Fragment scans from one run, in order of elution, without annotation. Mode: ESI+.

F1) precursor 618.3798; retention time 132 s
618.3791 100
533.3402 20
532.3355 1
474.2685 6
473.2646 2
104.1075 1
88.1136 19

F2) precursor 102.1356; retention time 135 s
74.0989 6
72.0820 1
60.0841 18
60.0477 100
58.0685 8

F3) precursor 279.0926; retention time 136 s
279.0948 64
219.0896 12
219.0535 26
219.0256 6
219.0099 2
205.0843 3
201.0482 28
177.0398 5
177.0085 2
173.0595 2
173.0449 3
159.0324 43
158.9977 58
154.0766 3
149.0222 16
99.0087 1
98.9768 100
54.9889 2

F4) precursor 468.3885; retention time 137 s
468.3863 100
451.3641 35
283.1765 41
177.1121 8
133.0844 20
89.0618 7

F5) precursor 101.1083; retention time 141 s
101.1085 100
84.0905 3
65.9696 1
60.0476 5
59.0862 1
59.0626 52
56.0600 5
55.0635 4
55.0560 1

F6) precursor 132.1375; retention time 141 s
132.1386 100
115.1357 4
115.0860 21
114.1266 5
114.1087 2
113.9513 1
100.1127 5
97.0726 1
90.0934 5
86.0980 92
74.0628 1
73.0873 1
73.0424 6
72.0833 5
70.0685 2
58.0676 12
55.0304 2

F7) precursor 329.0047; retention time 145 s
329.0046 100
252.9976 37
251.0006 34
224.9230 4
222.8860 3
208.8824 4
176.9819 10
174.9922 54
162.9297 12
98.9851 91
80.9764 7

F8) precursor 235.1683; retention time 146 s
235.1694 100
218.1148 5
179.1037 17
174.9836 2
157.0146 8
156.0732 5
119.0836 1
113.9512 3
98.9769 3
57.0796 2
57.0709 2

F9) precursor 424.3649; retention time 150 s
424.3610 100
407.3385 39
389.2610 1
337.1523 1
328.0353 1
325.2803 3
259.9764 3
239.1494 99
195.1198 3
183.0028 2
177.1106 11
133.0870 20
89.0609 9
88.1152 3

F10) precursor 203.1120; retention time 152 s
203.1139 34
175.1085 7
168.1059 26
161.9618 58
161.0613 26
143.0549 50
101.9518 20
101.0106 15
82.9987 100
61.9312 4

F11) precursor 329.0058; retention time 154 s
329.0035 78
310.9259 4
269.1081 2
268.9298 2
268.8974 4
252.9957 43
251.0016 14
208.8822 5
206.9112 2
176.9865 27
174.9909 49
162.9328 2
128.9518 3
99.0061 3
98.9855 100
80.9724 5

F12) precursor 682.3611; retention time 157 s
682.3639 100
637.4259 1
637.3110 18
581.2406 13
525.1945 2
525.1755 2

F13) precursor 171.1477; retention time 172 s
171.1495 100
129.0692 6
112.0373 6
89.0742 3
72.0439 5
55.0566 10

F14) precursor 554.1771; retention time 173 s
554.1766 25
537.1507 8
519.1395 5
503.1031 1
445.1181 2
429.0902 1
371.1017 100
355.0702 71
341.0153 3
297.0822 6
281.0511 24
266.9991 22
265.0193 2
223.0638 26
207.0325 12
73.0483 3

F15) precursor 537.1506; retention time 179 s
537.1562 20
519.1409 13
504.1143 6
484.8981 6
474.8808 25
440.8552 6
429.0955 9
416.9714 4
416.9306 16
416.8446 9
416.0441 15
414.9018 7
414.8658 15
414.8449 5
396.8719 7
372.9338 16
372.8680 9
371.0997 98
368.8853 5
358.0888 5
358.0654 7
355.0736 100
354.9122 18
354.8586 8
354.8430 9
314.8591 5
310.9241 16
310.8776 10
282.0452 15
281.0482 18
281.0346 3
266.9998 27
223.0659 18
207.0352 4
207.0238 4
73.0481 8

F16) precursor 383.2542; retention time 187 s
383.2544 57
366.1749 6
323.2278 20
322.9909 20
309.2117 100
309.1866 4
256.9618 4
197.1351 6
179.1038 3
157.1018 4
155.0924 3
149.0914 2
81.0729 10
59.0738 3
59.0592 3

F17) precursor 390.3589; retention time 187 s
390.3571 100
373.3106 5
373.2322 34
373.1722 3
373.1463 15
355.2888 15
355.2423 3
349.0512 12
316.2358 23
271.9403 10
263.2328 3
245.2153 5
175.1385 2
88.1143 12

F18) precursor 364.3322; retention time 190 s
364.3370 18
347.3083 60
346.3032 2
329.2961 100
328.2963 5
327.2885 9
309.2018 1
273.2711 6
272.2634 1
271.2675 2
255.2605 12
254.2534 3
253.2538 4
235.2474 1
124.1278 1
109.0986 1
97.1023 3
96.0942 2
95.0862 2
85.1008 2
82.0751 1
81.0700 2
72.0906 2
71.0874 2
58.0764 2
57.0736 2

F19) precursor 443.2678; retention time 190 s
443.2659 100
408.2620 3
383.2461 12
382.9924 2
309.2115 97
98.9758 1

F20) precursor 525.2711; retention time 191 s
525.2753 38
490.0580 6
465.2503 100
446.9780 2
443.2409 2
433.1512 1
401.9872 2
391.2177 27
213.0029 10
180.9848 2

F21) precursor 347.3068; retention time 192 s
347.3118 27
330.0199 37
329.9501 10
329.2998 100
312.1791 6
269.0375 9
264.1761 12
255.2553 15
254.2538 11
254.0017 23
227.0627 11
174.9892 7
114.0537 2
98.9861 17
85.1018 3
80.9688 6

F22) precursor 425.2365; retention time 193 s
407.2613 35
367.2912 100
327.2930 31
172.9878 34
98.9757 17
80.9485 16

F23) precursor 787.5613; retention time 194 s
787.5575 86
769.4840 1
727.5771 3
727.5499 18
727.5223 6
653.5017 9
653.4760 1
635.4938 6
443.2653 100
443.1982 1
401.2572 7
383.2510 7
367.2827 1
365.2558 1
309.2116 24

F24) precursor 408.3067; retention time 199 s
408.3122 5
391.2849 50
362.3018 1
279.1598 9
266.1721 1
261.1476 2
250.1789 5
221.1761 5
167.0343 13
149.0233 100
121.0292 1
113.1332 3
71.0878 3
57.0731 2

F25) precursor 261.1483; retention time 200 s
160.0471 6
160.0357 40
141.0004 8
140.9688 5
140.0019 32
139.0075 21
99.9795 22
98.9773 100
54.9906 7

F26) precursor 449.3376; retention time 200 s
449.3393 100
88.1080 5
59.0636 47

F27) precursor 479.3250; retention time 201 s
479.3297 99
418.9572 5
397.3042 7
90.0764 4
89.1170 27
88.1132 100
88.0743 5
59.0638 43

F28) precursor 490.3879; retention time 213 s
490.3867 100
473.2785 1
473.1548 4
391.2899 5
204.9832 2
149.0214 2
102.1296 2
100.1134 68
83.0877 6
55.0552 1

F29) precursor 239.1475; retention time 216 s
239.1492 100
197.0923 74
180.8989 14
179.1123 24
178.9688 19
170.0809 18
170.0698 5
163.0743 93
155.0464 28
152.0647 4
127.0532 16
110.0222 15
105.0317 57
85.0388 10
84.0811 16
77.0397 15
59.0526 11

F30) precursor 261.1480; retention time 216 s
244.2119 11
220.0890 11
201.0630 51
200.9964 10
189.1666 13
178.1008 9
159.9994 33
159.0339 37
158.9969 6
157.0134 6
141.0445 8
141.0306 8
141.0062 27
140.0048 23
99.9809 30
98.9760 100
82.9961 6

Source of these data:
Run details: method: positive mode; run type: standard; material: lipid standards
Data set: Metabolomics Workbench ST000674 - GNPS - Bmal1-ethanol based diet and liver injury
Keywords: Metabolomics Workbench, ST000674, MS analysis
